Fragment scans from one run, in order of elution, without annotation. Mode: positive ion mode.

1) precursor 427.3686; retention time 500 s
69.076 (I=5) / 97.107 (I=4) / 137.102 (I=8) / 149.100 (I=10) / 163.117 (I=6) / 165.095 (I=100) / 166.099 (I=11) / 177.094 (I=18) / 187.113 (I=4) / 189.096 (I=5) / 191.109 (I=14) / 192.112 (I=5) / 203.112 (I=10) / 205.125 (I=22) / 217.124 (I=6) / 219.142 (I=8) / 231.140 (I=5) / 427.365 (I=6)

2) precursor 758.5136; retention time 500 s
87.050 (I=46) / 99.085 (I=35) / 103.044 (I=30) / 108.091 (I=60) / 115.078 (I=31) / 117.096 (I=100) / 131.073 (I=19) / 137.111 (I=40) / 157.111 (I=19) / 175.137 (I=94) / 186.129 (I=20) / 233.179 (I=38) / 371.240 (I=27) / 447.292 (I=20) / 485.362 (I=19) / 565.320 (I=17) / 681.427 (I=15) / 730.000 (I=16)

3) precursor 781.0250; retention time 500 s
99.086 (I=17) / 103.044 (I=35) / 115.080 (I=19) / 117.096 (I=83) / 131.073 (I=19) / 133.089 (I=30) / 157.112 (I=18) / 157.127 (I=27) / 175.137 (I=100) / 186.127 (I=26) / 233.176 (I=24) / 389.256 (I=22) / 447.291 (I=35) / 505.333 (I=17) / 667.376 (I=20) / 693.988 (I=36) / 751.499 (I=19) / 779.512 (I=36)

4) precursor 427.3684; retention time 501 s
133.105 (I=3) / 135.083 (I=4) / 137.100 (I=7) / 149.101 (I=12) / 159.118 (I=3) / 163.116 (I=13) / 165.095 (I=100) / 166.098 (I=6) / 175.115 (I=4) / 177.096 (I=13) / 187.115 (I=4) / 189.092 (I=4) / 191.110 (I=10) / 203.112 (I=5) / 203.149 (I=3) / 205.125 (I=14) / 206.132 (I=3) / 219.144 (I=4)

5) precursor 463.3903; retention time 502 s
97.104 (I=3) / 109.106 (I=4) / 111.123 (I=3) / 149.101 (I=8) / 163.116 (I=9) / 165.095 (I=100) / 166.099 (I=7) / 177.096 (I=8) / 191.112 (I=12) / 203.111 (I=11) / 205.126 (I=16) / 206.132 (I=5) / 219.143 (I=6) / 231.141 (I=9) / 299.065 (I=4) / 399.326 (I=3) / 427.359 (I=21) / 428.361 (I=6)

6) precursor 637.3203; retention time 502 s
89.066 (I=6) / 99.087 (I=7) / 108.090 (I=6) / 117.096 (I=7) / 175.138 (I=15) / 337.029 (I=17) / 338.033 (I=5) / 393.090 (I=19) / 447.289 (I=7) / 485.361 (I=5) / 525.183 (I=24) / 542.252 (I=5) / 581.243 (I=67) / 582.248 (I=19) / 634.429 (I=100) / 634.932 (I=49) / 635.430 (I=35) / 635.742 (I=8)

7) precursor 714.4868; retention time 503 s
87.049 (I=35) / 99.086 (I=21) / 103.043 (I=30) / 108.089 (I=55) / 115.078 (I=15) / 117.095 (I=100) / 137.110 (I=27) / 157.129 (I=47) / 175.137 (I=62) / 233.177 (I=31) / 389.254 (I=19) / 447.297 (I=18) / 477.264 (I=19) / 505.341 (I=13) / 651.380 (I=15) / 685.469 (I=18) / 685.973 (I=19) / 709.435 (I=28)

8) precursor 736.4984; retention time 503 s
87.049 (I=22) / 103.044 (I=18) / 108.091 (I=22) / 115.078 (I=20) / 117.095 (I=100) / 133.089 (I=26) / 137.110 (I=21) / 157.126 (I=33) / 175.137 (I=79) / 186.129 (I=19) / 233.179 (I=43) / 331.214 (I=19) / 371.248 (I=17) / 389.253 (I=30) / 447.297 (I=31) / 467.313 (I=20) / 505.331 (I=17) / 695.438 (I=20)

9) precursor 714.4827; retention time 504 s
87.049 (I=31) / 99.085 (I=54) / 103.044 (I=43) / 108.091 (I=56) / 115.080 (I=30) / 117.096 (I=100) / 131.076 (I=34) / 157.109 (I=46) / 157.124 (I=57) / 175.139 (I=61) / 186.127 (I=34) / 233.180 (I=47) / 361.185 (I=31) / 389.257 (I=29) / 419.222 (I=43) / 477.271 (I=30) / 535.309 (I=27) / 651.391 (I=50)

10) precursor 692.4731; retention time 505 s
87.050 (I=54) / 103.045 (I=25) / 108.091 (I=100) / 115.082 (I=18) / 117.095 (I=53) / 137.112 (I=39) / 157.111 (I=25) / 157.127 (I=31) / 166.133 (I=18) / 175.137 (I=85) / 184.078 (I=20) / 233.181 (I=21) / 433.245 (I=17) / 491.279 (I=20) / 607.367 (I=21) / 663.461 (I=18) / 663.956 (I=21) / 665.404 (I=19)

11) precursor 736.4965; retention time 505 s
99.085 (I=61) / 103.046 (I=28) / 115.081 (I=28) / 117.095 (I=100) / 157.127 (I=66) / 175.138 (I=92) / 233.176 (I=30) / 405.213 (I=35) / 409.280 (I=34) / 409.771 (I=33) / 438.296 (I=36) / 447.295 (I=44) / 467.310 (I=34) / 496.336 (I=33) / 505.344 (I=51) / 521.297 (I=27) / 563.371 (I=35) / 584.401 (I=30)

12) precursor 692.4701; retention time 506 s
81.035 (I=25) / 89.063 (I=29) / 99.086 (I=26) / 108.088 (I=52) / 115.079 (I=29) / 117.096 (I=100) / 133.090 (I=30) / 157.126 (I=42) / 175.136 (I=87) / 184.077 (I=26) / 233.177 (I=63) / 375.199 (I=25) / 389.244 (I=25) / 607.353 (I=26) / 635.088 (I=36) / 635.414 (I=25) / 663.453 (I=34) / 663.963 (I=26)

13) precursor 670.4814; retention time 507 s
99.085 (I=80) / 108.090 (I=87) / 115.080 (I=47) / 117.095 (I=100) / 133.092 (I=30) / 137.113 (I=23) / 157.129 (I=50) / 175.136 (I=69) / 233.182 (I=40) / 641.449 (I=30)

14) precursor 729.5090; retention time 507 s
99.084 (I=35) / 108.091 (I=71) / 115.081 (I=40) / 117.095 (I=100) / 131.075 (I=46) / 133.090 (I=40) / 157.127 (I=27) / 175.138 (I=88) / 186.129 (I=27) / 233.177 (I=50) / 291.214 (I=27) / 306.279 (I=35) / 371.240 (I=31) / 447.284 (I=35) / 505.326 (I=28) / 621.425 (I=30) / 679.446 (I=32) / 726.466 (I=26)

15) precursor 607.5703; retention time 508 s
109.106 (I=8) / 121.105 (I=7) / 123.122 (I=8) / 135.121 (I=9) / 137.136 (I=7) / 149.136 (I=9) / 163.152 (I=9) / 179.182 (I=9) / 189.167 (I=11) / 203.183 (I=12) / 205.198 (I=12) / 217.199 (I=11) / 243.215 (I=9) / 257.230 (I=13) / 259.246 (I=7) / 285.262 (I=14) / 369.355 (I=100) / 370.357 (I=33)

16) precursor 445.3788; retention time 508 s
69.079 (I=5) / 97.105 (I=4) / 137.099 (I=7) / 149.101 (I=13) / 151.079 (I=37) / 152.082 (I=5) / 163.116 (I=11) / 165.095 (I=100) / 166.097 (I=6) / 175.114 (I=7) / 177.095 (I=12) / 189.095 (I=5) / 191.109 (I=8) / 203.111 (I=10) / 203.147 (I=7) / 205.128 (I=14) / 231.143 (I=8) / 427.358 (I=7)

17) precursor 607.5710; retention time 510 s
95.091 (I=8) / 109.105 (I=11) / 123.122 (I=8) / 135.121 (I=11) / 149.137 (I=12) / 161.136 (I=12) / 163.152 (I=9) / 189.167 (I=15) / 191.182 (I=11) / 203.182 (I=10) / 205.198 (I=8) / 217.200 (I=9) / 233.226 (I=10) / 243.216 (I=9) / 257.230 (I=14) / 285.262 (I=17) / 369.354 (I=100) / 370.357 (I=35)

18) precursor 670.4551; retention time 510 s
87.047 (I=36) / 89.065 (I=57) / 115.079 (I=38) / 117.096 (I=100) / 132.107 (I=57) / 157.125 (I=30) / 175.102 (I=37) / 175.140 (I=52) / 233.181 (I=54) / 331.173 (I=46) / 447.257 (I=47) / 505.305 (I=60) / 563.382 (I=29) / 621.370 (I=30) / 622.381 (I=36) / 641.439 (I=93) / 641.947 (I=79) / 651.436 (I=35)

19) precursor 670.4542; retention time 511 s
99.086 (I=64) / 117.058 (I=48) / 117.094 (I=82) / 132.105 (I=95) / 133.091 (I=80) / 175.137 (I=100) / 186.132 (I=61) / 223.066 (I=41) / 313.200 (I=54) / 331.177 (I=40) / 331.219 (I=42) / 389.254 (I=48) / 447.258 (I=41) / 447.280 (I=50) / 610.074 (I=71) / 610.408 (I=72) / 641.428 (I=85) / 641.939 (I=93)

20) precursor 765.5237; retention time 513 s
87.049 (I=68) / 99.087 (I=43) / 103.044 (I=27) / 108.091 (I=62) / 115.079 (I=38) / 117.095 (I=84) / 137.113 (I=23) / 157.110 (I=29) / 157.127 (I=34) / 175.137 (I=100) / 186.125 (I=23) / 233.177 (I=37) / 405.214 (I=22) / 447.295 (I=32) / 579.334 (I=32) / 695.424 (I=26) / 753.461 (I=23) / 763.554 (I=37)

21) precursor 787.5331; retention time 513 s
81.037 (I=17) / 87.050 (I=33) / 89.065 (I=17) / 99.085 (I=30) / 108.090 (I=27) / 115.080 (I=33) / 117.096 (I=100) / 157.107 (I=30) / 157.126 (I=37) / 175.137 (I=76) / 184.076 (I=30) / 186.128 (I=23) / 233.176 (I=30) / 331.211 (I=22) / 389.253 (I=22) / 447.298 (I=21) / 563.395 (I=22) / 681.409 (I=20)

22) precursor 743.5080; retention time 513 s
87.049 (I=26) / 99.085 (I=36) / 103.043 (I=20) / 108.092 (I=75) / 115.079 (I=48) / 117.096 (I=78) / 131.076 (I=20) / 137.112 (I=41) / 157.110 (I=21) / 157.128 (I=54) / 175.137 (I=100) / 186.127 (I=21) / 233.179 (I=68) / 291.216 (I=20) / 361.186 (I=33) / 477.264 (I=22) / 505.334 (I=39) / 709.428 (I=20)

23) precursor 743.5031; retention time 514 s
87.049 (I=50) / 99.086 (I=27) / 108.090 (I=63) / 115.081 (I=45) / 117.096 (I=100) / 157.126 (I=44) / 175.139 (I=74) / 176.140 (I=27) / 186.129 (I=28) / 233.179 (I=42) / 361.188 (I=23) / 389.251 (I=27) / 447.293 (I=26) / 505.336 (I=25) / 535.312 (I=38) / 563.372 (I=22) / 621.420 (I=20) / 709.446 (I=23)

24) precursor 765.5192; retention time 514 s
99.086 (I=29) / 103.042 (I=21) / 108.092 (I=20) / 115.079 (I=26) / 117.095 (I=100) / 118.099 (I=26) / 157.111 (I=47) / 157.125 (I=44) / 175.137 (I=68) / 186.129 (I=56) / 233.179 (I=32) / 331.213 (I=30) / 363.290 (I=34) / 389.255 (I=53) / 447.296 (I=43) / 521.294 (I=31) / 763.509 (I=23) / 763.552 (I=24)

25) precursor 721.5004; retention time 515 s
87.049 (I=23) / 99.086 (I=37) / 101.101 (I=25) / 103.045 (I=26) / 108.091 (I=54) / 115.078 (I=26) / 117.095 (I=100) / 118.100 (I=23) / 137.113 (I=23) / 157.126 (I=41) / 175.136 (I=67) / 233.178 (I=27) / 291.218 (I=16) / 375.196 (I=18) / 433.247 (I=12) / 718.472 (I=31) / 718.789 (I=15) / 719.497 (I=13)

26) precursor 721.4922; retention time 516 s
87.049 (I=40) / 99.087 (I=35) / 103.044 (I=24) / 108.090 (I=87) / 115.083 (I=28) / 117.095 (I=100) / 157.127 (I=55) / 175.136 (I=83) / 184.079 (I=34) / 186.128 (I=45) / 233.178 (I=49) / 331.214 (I=25) / 433.238 (I=31) / 447.295 (I=29) / 491.283 (I=29) / 718.241 (I=22) / 718.451 (I=22) / 719.520 (I=27)

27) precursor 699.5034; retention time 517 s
87.048 (I=53) / 99.084 (I=29) / 103.043 (I=24) / 108.089 (I=78) / 115.081 (I=42) / 117.095 (I=100) / 137.110 (I=20) / 157.127 (I=74) / 166.096 (I=31) / 175.137 (I=67) / 233.176 (I=35) / 447.294 (I=21) / 697.094 (I=27) / 697.424 (I=40)

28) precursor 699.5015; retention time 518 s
99.083 (I=32) / 101.101 (I=28) / 108.090 (I=89) / 115.081 (I=70) / 117.094 (I=100) / 133.094 (I=33) / 157.125 (I=26) / 175.139 (I=86) / 233.178 (I=46) / 306.275 (I=37) / 639.430 (I=48) / 640.100 (I=28) / 696.454 (I=25) / 697.090 (I=57) / 697.441 (I=44)

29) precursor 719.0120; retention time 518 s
81.077 (I=27) / 87.048 (I=34) / 99.088 (I=43) / 108.089 (I=50) / 117.096 (I=100) / 157.108 (I=28) / 157.127 (I=32) / 175.137 (I=96) / 186.132 (I=30) / 233.177 (I=50) / 608.379 (I=34) / 658.769 (I=38) / 692.477 (I=49) / 692.979 (I=35) / 698.785 (I=32) / 715.407 (I=30) / 715.479 (I=43) / 715.988 (I=50)

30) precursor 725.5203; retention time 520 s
87.049 (I=13) / 99.085 (I=13) / 108.091 (I=8) / 115.080 (I=9) / 117.095 (I=20) / 133.089 (I=7) / 157.107 (I=8) / 157.124 (I=8) / 175.137 (I=17) / 233.179 (I=7) / 389.251 (I=6) / 521.328 (I=10) / 695.457 (I=7) / 721.469 (I=9) / 721.976 (I=100) / 722.478 (I=64) / 722.980 (I=15) / 723.474 (I=12)

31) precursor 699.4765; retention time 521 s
87.049 (I=49) / 99.087 (I=49) / 115.082 (I=37) / 117.059 (I=38) / 117.097 (I=100) / 175.136 (I=90) / 233.177 (I=40) / 306.284 (I=40) / 331.181 (I=39) / 389.253 (I=38) / 447.291 (I=38) / 535.343 (I=38) / 563.344 (I=41) / 621.383 (I=42) / 670.456 (I=90) / 670.968 (I=47) / 679.444 (I=39) / 697.760 (I=61)

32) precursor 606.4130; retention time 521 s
89.064 (I=59) / 117.095 (I=100) / 389.254 (I=62) / 437.237 (I=32) / 447.297 (I=49) / 448.293 (I=26) / 505.333 (I=28) / 549.349 (I=43) / 603.404 (I=58) / 603.705 (I=27) / 604.358 (I=30) / 604.396 (I=56) / 604.704 (I=31)

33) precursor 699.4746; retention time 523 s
117.095 (I=100) / 157.108 (I=42) / 175.135 (I=47) / 233.177 (I=32) / 306.281 (I=49) / 331.199 (I=25) / 389.217 (I=38) / 389.250 (I=43) / 447.260 (I=32) / 447.296 (I=34) / 477.314 (I=26) / 621.382 (I=29) / 639.433 (I=32) / 670.455 (I=44) / 670.964 (I=42) / 671.486 (I=25) / 697.082 (I=30) / 697.424 (I=69)

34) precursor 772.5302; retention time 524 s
87.048 (I=23) / 99.086 (I=34) / 108.090 (I=68) / 117.095 (I=100) / 137.110 (I=28) / 157.109 (I=25) / 157.125 (I=28) / 172.093 (I=30) / 175.136 (I=95) / 233.177 (I=38) / 331.213 (I=26) / 389.252 (I=35) / 419.228 (I=25) / 447.295 (I=34) / 477.269 (I=31) / 505.337 (I=20) / 709.440 (I=22) / 767.468 (I=25)

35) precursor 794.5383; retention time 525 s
87.050 (I=25) / 99.086 (I=23) / 103.044 (I=38) / 108.092 (I=23) / 115.081 (I=48) / 117.095 (I=100) / 137.110 (I=25) / 157.123 (I=31) / 175.136 (I=80) / 186.130 (I=38) / 233.177 (I=57) / 447.290 (I=23) / 463.253 (I=39) / 521.301 (I=25) / 538.518 (I=26) / 791.507 (I=24) / 791.844 (I=34) / 792.509 (I=20)

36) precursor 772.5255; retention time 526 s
87.050 (I=31) / 99.086 (I=57) / 108.090 (I=49) / 115.079 (I=41) / 117.096 (I=100) / 137.114 (I=32) / 157.124 (I=50) / 175.138 (I=86) / 233.177 (I=40) / 313.202 (I=36) / 389.253 (I=29) / 419.228 (I=32) / 447.298 (I=42) / 505.344 (I=28) / 651.397 (I=43) / 743.495 (I=29) / 747.490 (I=30) / 767.473 (I=27)

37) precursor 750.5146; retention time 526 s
99.086 (I=14) / 103.042 (I=12) / 108.091 (I=39) / 115.079 (I=12) / 117.097 (I=28) / 157.106 (I=16) / 157.126 (I=29) / 175.137 (I=27) / 186.130 (I=13) / 233.177 (I=18) / 433.249 (I=11) / 711.954 (I=15) / 723.442 (I=12) / 747.485 (I=86) / 747.817 (I=100) / 748.153 (I=82) / 748.491 (I=42) / 748.823 (I=16)

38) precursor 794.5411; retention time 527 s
99.084 (I=29) / 108.091 (I=30) / 115.081 (I=61) / 117.095 (I=100) / 157.124 (I=38) / 175.136 (I=71) / 186.129 (I=37) / 233.180 (I=24) / 389.251 (I=46) / 447.289 (I=25) / 505.337 (I=38) / 538.515 (I=28) / 725.469 (I=22) / 761.487 (I=27) / 783.510 (I=26) / 791.522 (I=22) / 791.857 (I=40) / 792.184 (I=28)

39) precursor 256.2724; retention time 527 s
70.069 (I=20) / 83.093 (I=27) / 84.086 (I=100) / 95.091 (I=15) / 97.107 (I=13) / 238.256 (I=45) / 239.258 (I=14)

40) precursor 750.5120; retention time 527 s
99.085 (I=13) / 103.042 (I=11) / 108.091 (I=22) / 115.080 (I=11) / 117.097 (I=29) / 157.108 (I=13) / 175.138 (I=34) / 233.180 (I=19) / 375.203 (I=12) / 389.254 (I=13) / 505.335 (I=11) / 688.468 (I=13) / 723.456 (I=13) / 747.485 (I=88) / 747.822 (I=100) / 748.152 (I=80) / 748.495 (I=39) / 748.818 (I=13)

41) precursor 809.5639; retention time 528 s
99.085 (I=17) / 108.090 (I=45) / 117.095 (I=100) / 133.092 (I=25) / 157.106 (I=19) / 157.124 (I=26) / 175.137 (I=96) / 184.076 (I=28) / 186.130 (I=21) / 233.178 (I=49) / 389.255 (I=18) / 447.293 (I=30) / 505.340 (I=28) / 563.384 (I=19) / 783.515 (I=24) / 806.185 (I=23) / 806.523 (I=34) / 807.547 (I=22)

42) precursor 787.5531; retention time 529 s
87.049 (I=26) / 99.084 (I=33) / 108.090 (I=21) / 115.079 (I=33) / 117.095 (I=100) / 157.125 (I=43) / 175.138 (I=98) / 184.076 (I=51) / 186.132 (I=23) / 233.177 (I=32) / 389.254 (I=23) / 447.296 (I=23) / 563.376 (I=25) / 565.356 (I=27) / 605.545 (I=24) / 623.402 (I=21) / 695.433 (I=23) / 732.816 (I=26)

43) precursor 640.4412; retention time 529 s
89.065 (I=44) / 117.095 (I=100) / 133.089 (I=53) / 175.138 (I=50) / 389.260 (I=56) / 447.290 (I=46) / 484.291 (I=69) / 505.342 (I=56) / 506.337 (I=55) / 542.254 (I=41) / 583.326 (I=50) / 597.350 (I=49) / 600.886 (I=51) / 637.393 (I=68) / 637.729 (I=49) / 638.068 (I=60) / 638.363 (I=58) / 638.712 (I=68)

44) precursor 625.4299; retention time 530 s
455.988 (I=3) / 475.996 (I=3) / 477.991 (I=5) / 540.007 (I=11) / 541.016 (I=2) / 558.017 (I=3) / 622.029 (I=100) / 623.033 (I=26)

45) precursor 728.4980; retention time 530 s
87.050 (I=33) / 99.086 (I=53) / 108.090 (I=80) / 117.095 (I=100) / 137.113 (I=32) / 157.108 (I=36) / 157.126 (I=41) / 175.136 (I=63) / 186.128 (I=31) / 233.178 (I=44) / 331.213 (I=42) / 447.295 (I=37) / 505.339 (I=39) / 563.378 (I=27) / 621.395 (I=40) / 679.463 (I=35) / 703.461 (I=29) / 704.121 (I=34)

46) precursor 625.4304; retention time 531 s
393.973 (I=3) / 455.993 (I=3) / 475.996 (I=2) / 477.989 (I=4) / 540.007 (I=10) / 541.010 (I=2) / 558.020 (I=4) / 622.030 (I=100) / 623.033 (I=24)

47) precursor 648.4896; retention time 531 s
87.050 (I=46) / 99.086 (I=30) / 108.090 (I=38) / 115.081 (I=53) / 117.095 (I=100) / 137.114 (I=33) / 157.125 (I=64) / 175.137 (I=92) / 233.180 (I=33) / 371.245 (I=23) / 431.777 (I=24) / 625.417 (I=31) / 625.745 (I=58) / 626.070 (I=27) / 626.411 (I=32) / 645.068 (I=34) / 645.411 (I=27) / 645.735 (I=34)

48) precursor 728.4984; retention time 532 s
87.049 (I=54) / 99.086 (I=26) / 108.090 (I=93) / 115.080 (I=68) / 117.057 (I=30) / 117.096 (I=100) / 157.125 (I=47) / 175.137 (I=87) / 233.179 (I=33) / 331.213 (I=30) / 389.251 (I=55) / 447.263 (I=34) / 447.288 (I=49) / 505.304 (I=35) / 505.335 (I=41) / 679.452 (I=30) / 699.479 (I=49) / 703.791 (I=30)

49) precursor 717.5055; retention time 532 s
99.086 (I=31) / 117.060 (I=80) / 117.096 (I=96) / 133.091 (I=31) / 157.126 (I=34) / 175.138 (I=47) / 331.218 (I=33) / 389.216 (I=100) / 447.270 (I=74) / 448.264 (I=32) / 505.297 (I=64) / 563.343 (I=69) / 564.354 (I=38) / 621.381 (I=44) / 622.388 (I=35) / 679.425 (I=64) / 714.477 (I=53) / 714.980 (I=31)

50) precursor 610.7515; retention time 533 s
89.065 (I=50) / 99.085 (I=36) / 115.082 (I=66) / 117.096 (I=67) / 133.087 (I=53) / 144.082 (I=54) / 175.138 (I=100) / 255.163 (I=54) / 313.200 (I=43) / 371.245 (I=43) / 389.253 (I=97) / 437.240 (I=37) / 447.293 (I=63) / 495.284 (I=51) / 498.819 (I=47) / 505.338 (I=65) / 567.331 (I=36) / 585.374 (I=49)

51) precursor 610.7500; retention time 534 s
89.063 (I=34) / 108.091 (I=30) / 115.079 (I=44) / 117.097 (I=87) / 175.138 (I=25) / 177.115 (I=40) / 313.204 (I=31) / 331.216 (I=33) / 389.254 (I=100) / 393.212 (I=41) / 411.256 (I=26) / 437.244 (I=30) / 447.296 (I=33) / 498.309 (I=35) / 505.327 (I=51) / 607.386 (I=26) / 608.380 (I=25) / 608.725 (I=28)

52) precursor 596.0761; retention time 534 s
117.096 (I=100) / 133.089 (I=43) / 157.127 (I=51) / 175.136 (I=84) / 255.157 (I=49) / 313.199 (I=50) / 371.241 (I=41) / 389.252 (I=60) / 393.213 (I=53) / 447.285 (I=69) / 451.255 (I=62) / 462.270 (I=45) / 505.348 (I=37) / 509.289 (I=39) / 563.366 (I=39) / 567.331 (I=47) / 593.372 (I=73) / 594.053 (I=44)

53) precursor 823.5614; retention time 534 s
87.050 (I=42) / 99.086 (I=82) / 103.043 (I=41) / 108.089 (I=33) / 115.079 (I=39) / 117.096 (I=89) / 175.137 (I=100) / 184.078 (I=33) / 215.150 (I=33) / 233.179 (I=78) / 244.170 (I=43) / 505.334 (I=41) / 521.294 (I=56) / 794.545 (I=34) / 811.505 (I=47) / 820.207 (I=34) / 821.063 (I=35) / 822.023 (I=76)

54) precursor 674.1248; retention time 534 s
87.050 (I=10) / 89.064 (I=8) / 99.084 (I=8) / 108.090 (I=7) / 117.094 (I=28) / 133.089 (I=15) / 157.125 (I=8) / 175.138 (I=10) / 389.256 (I=8) / 505.330 (I=10) / 614.738 (I=9) / 615.077 (I=14) / 670.461 (I=66) / 670.958 (I=100) / 671.211 (I=8) / 671.461 (I=56) / 671.960 (I=28) / 672.424 (I=9)

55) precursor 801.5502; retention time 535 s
87.049 (I=17) / 103.043 (I=18) / 108.090 (I=69) / 117.096 (I=100) / 137.111 (I=27) / 157.109 (I=19) / 157.127 (I=54) / 175.137 (I=66) / 184.078 (I=23) / 233.176 (I=22) / 313.200 (I=18) / 389.261 (I=27) / 447.293 (I=23) / 505.331 (I=19) / 709.436 (I=19) / 767.470 (I=21) / 781.850 (I=17) / 782.177 (I=20)

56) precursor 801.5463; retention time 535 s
87.049 (I=20) / 103.044 (I=37) / 108.090 (I=41) / 115.081 (I=20) / 117.096 (I=52) / 157.106 (I=20) / 157.126 (I=41) / 175.137 (I=100) / 184.077 (I=34) / 233.181 (I=24) / 389.249 (I=38) / 419.221 (I=23) / 447.289 (I=28) / 505.332 (I=22) / 538.527 (I=23) / 593.352 (I=18) / 651.387 (I=20) / 767.485 (I=21)

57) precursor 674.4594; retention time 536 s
99.084 (I=13) / 117.096 (I=25) / 133.091 (I=10) / 175.137 (I=26) / 177.118 (I=8) / 389.259 (I=12) / 411.251 (I=8) / 447.294 (I=12) / 477.299 (I=9) / 614.752 (I=15) / 615.081 (I=20) / 637.411 (I=8) / 667.427 (I=10) / 670.960 (I=100) / 671.462 (I=48) / 671.765 (I=10) / 671.957 (I=23) / 672.088 (I=12)

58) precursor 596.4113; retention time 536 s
87.050 (I=45) / 99.084 (I=37) / 103.043 (I=32) / 108.091 (I=36) / 115.079 (I=39) / 117.096 (I=100) / 133.092 (I=40) / 175.136 (I=85) / 177.115 (I=41) / 233.180 (I=34) / 313.203 (I=44) / 389.249 (I=53) / 407.242 (I=45) / 447.288 (I=47) / 476.300 (I=45) / 567.340 (I=34) / 593.376 (I=49) / 594.365 (I=47)

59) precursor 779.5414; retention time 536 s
87.048 (I=19) / 99.085 (I=27) / 103.044 (I=23) / 108.090 (I=35) / 115.079 (I=34) / 117.096 (I=100) / 137.110 (I=38) / 157.106 (I=22) / 157.126 (I=59) / 175.137 (I=73) / 186.127 (I=35) / 233.179 (I=38) / 291.225 (I=21) / 389.248 (I=22) / 433.238 (I=22) / 447.294 (I=21) / 693.990 (I=43) / 723.452 (I=20)

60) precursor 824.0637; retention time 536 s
99.084 (I=44) / 117.095 (I=46) / 157.107 (I=25) / 175.141 (I=24) / 177.119 (I=24) / 186.126 (I=28) / 206.147 (I=19) / 313.205 (I=19) / 447.296 (I=18) / 563.378 (I=33) / 579.339 (I=19) / 621.423 (I=24) / 637.376 (I=23) / 767.502 (I=31) / 795.538 (I=21) / 822.018 (I=33) / 822.230 (I=49) / 822.562 (I=100)

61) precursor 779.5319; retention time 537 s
87.050 (I=31) / 99.087 (I=50) / 103.044 (I=39) / 108.090 (I=27) / 115.079 (I=60) / 117.096 (I=75) / 133.093 (I=23) / 157.127 (I=61) / 175.137 (I=100) / 186.126 (I=32) / 233.175 (I=39) / 389.249 (I=46) / 447.295 (I=43) / 563.384 (I=26) / 665.399 (I=24) / 693.990 (I=81) / 723.451 (I=36) / 751.517 (I=29)

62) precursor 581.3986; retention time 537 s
89.065 (I=6) / 99.085 (I=5) / 115.079 (I=6) / 117.097 (I=17) / 175.137 (I=6) / 299.141 (I=100) / 313.204 (I=6) / 331.212 (I=6) / 389.251 (I=10) / 425.266 (I=9) / 447.290 (I=11) / 454.278 (I=7) / 505.332 (I=8) / 537.331 (I=6) / 545.364 (I=5) / 563.388 (I=6) / 570.365 (I=6) / 579.381 (I=6)

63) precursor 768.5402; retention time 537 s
99.085 (I=12) / 103.043 (I=17) / 115.079 (I=15) / 117.096 (I=29) / 157.127 (I=15) / 175.137 (I=17) / 233.180 (I=10) / 375.205 (I=12) / 433.242 (I=19) / 491.286 (I=17) / 607.367 (I=16) / 665.405 (I=11) / 707.477 (I=11) / 723.461 (I=16) / 765.514 (I=33) / 766.021 (I=36) / 766.513 (I=24) / 766.833 (I=100)

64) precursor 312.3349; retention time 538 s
88.081 (I=100)

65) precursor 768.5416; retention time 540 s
99.084 (I=12) / 115.081 (I=12) / 117.095 (I=53) / 157.125 (I=26) / 175.139 (I=20) / 233.178 (I=18) / 433.247 (I=19) / 491.287 (I=15) / 549.329 (I=27) / 607.368 (I=22) / 707.806 (I=14) / 723.451 (I=14) / 745.523 (I=13) / 764.982 (I=13) / 765.517 (I=35) / 766.011 (I=31) / 766.503 (I=39) / 766.835 (I=100)

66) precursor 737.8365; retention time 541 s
99.085 (I=41) / 108.092 (I=45) / 117.096 (I=100) / 157.127 (I=56) / 175.137 (I=72) / 186.127 (I=38) / 233.180 (I=53) / 389.255 (I=38) / 409.270 (I=34) / 438.294 (I=51) / 447.288 (I=40) / 467.312 (I=85) / 496.334 (I=66) / 505.334 (I=44) / 525.349 (I=34) / 554.378 (I=40) / 735.493 (I=100) / 735.992 (I=65)

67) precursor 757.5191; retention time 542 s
81.036 (I=41) / 87.048 (I=46) / 99.084 (I=49) / 117.096 (I=83) / 132.106 (I=38) / 157.108 (I=47) / 157.127 (I=43) / 175.140 (I=84) / 389.251 (I=90) / 447.255 (I=74) / 447.291 (I=100) / 505.326 (I=47) / 563.368 (I=48) / 621.424 (I=67) / 679.438 (I=60) / 728.503 (I=40) / 729.000 (I=55) / 738.485 (I=41)

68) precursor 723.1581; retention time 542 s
87.048 (I=10) / 89.065 (I=11) / 99.086 (I=13) / 108.091 (I=23) / 115.080 (I=22) / 117.095 (I=45) / 133.091 (I=19) / 157.127 (I=12) / 166.095 (I=9) / 175.137 (I=35) / 233.176 (I=10) / 663.440 (I=12) / 663.787 (I=13) / 681.440 (I=9) / 720.481 (I=23) / 720.801 (I=11) / 720.988 (I=12) / 721.490 (I=100)

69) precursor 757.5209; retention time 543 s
99.085 (I=36) / 117.058 (I=27) / 117.096 (I=100) / 157.112 (I=26) / 175.137 (I=65) / 331.210 (I=27) / 371.241 (I=27) / 389.250 (I=71) / 447.265 (I=38) / 447.293 (I=51) / 505.339 (I=30) / 593.380 (I=26) / 679.455 (I=27) / 708.131 (I=30) / 709.467 (I=34) / 711.965 (I=33) / 728.499 (I=52) / 737.509 (I=38)

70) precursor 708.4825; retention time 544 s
87.049 (I=15) / 89.064 (I=18) / 115.080 (I=16) / 117.096 (I=46) / 133.089 (I=40) / 175.138 (I=24) / 177.118 (I=21) / 389.253 (I=15) / 648.768 (I=28) / 649.107 (I=23) / 653.415 (I=17) / 670.458 (I=17) / 670.965 (I=18) / 705.425 (I=24) / 705.773 (I=18) / 706.463 (I=99) / 706.736 (I=15) / 706.969 (I=100)

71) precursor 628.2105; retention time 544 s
73.052 (I=7) / 223.066 (I=50) / 224.068 (I=11) / 225.048 (I=20) / 281.054 (I=11) / 285.012 (I=34) / 286.013 (I=9) / 299.064 (I=42) / 300.064 (I=15) / 355.073 (I=100) / 356.072 (I=33) / 357.071 (I=20) / 359.032 (I=19) / 360.031 (I=7) / 371.103 (I=26) / 372.105 (I=9) / 373.094 (I=7) / 429.091 (I=10)

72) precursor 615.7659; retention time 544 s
87.049 (I=24) / 117.096 (I=31) / 175.136 (I=29) / 223.069 (I=49) / 287.012 (I=28) / 299.072 (I=31) / 300.064 (I=23) / 355.075 (I=56) / 356.072 (I=66) / 357.071 (I=100) / 358.068 (I=26) / 372.103 (I=28) / 373.103 (I=33) / 389.248 (I=38) / 447.297 (I=24) / 505.319 (I=23) / 509.297 (I=23) / 563.372 (I=43)

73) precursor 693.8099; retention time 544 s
87.050 (I=49) / 89.063 (I=38) / 99.083 (I=51) / 115.078 (I=64) / 117.095 (I=100) / 133.090 (I=72) / 157.125 (I=36) / 175.138 (I=86) / 233.177 (I=64) / 403.247 (I=37) / 505.332 (I=35) / 563.377 (I=36) / 623.400 (I=39) / 633.149 (I=54) / 634.096 (I=53) / 679.454 (I=39) / 691.435 (I=64) / 692.075 (I=36)

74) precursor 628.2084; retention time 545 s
167.058 (I=8) / 223.067 (I=63) / 224.068 (I=15) / 225.047 (I=25) / 281.055 (I=12) / 285.013 (I=35) / 299.065 (I=51) / 300.065 (I=14) / 355.073 (I=100) / 356.074 (I=32) / 357.070 (I=21) / 359.031 (I=22) / 360.032 (I=9) / 371.102 (I=21) / 429.092 (I=13) / 624.737 (I=10) / 625.074 (I=13) / 625.407 (I=12)

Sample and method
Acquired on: impact
Study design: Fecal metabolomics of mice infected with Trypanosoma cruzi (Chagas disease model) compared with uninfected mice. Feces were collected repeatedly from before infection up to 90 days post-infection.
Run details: method: LC-MS C18 positive ESI, maXis Impact; run type: pooled QC
Accession: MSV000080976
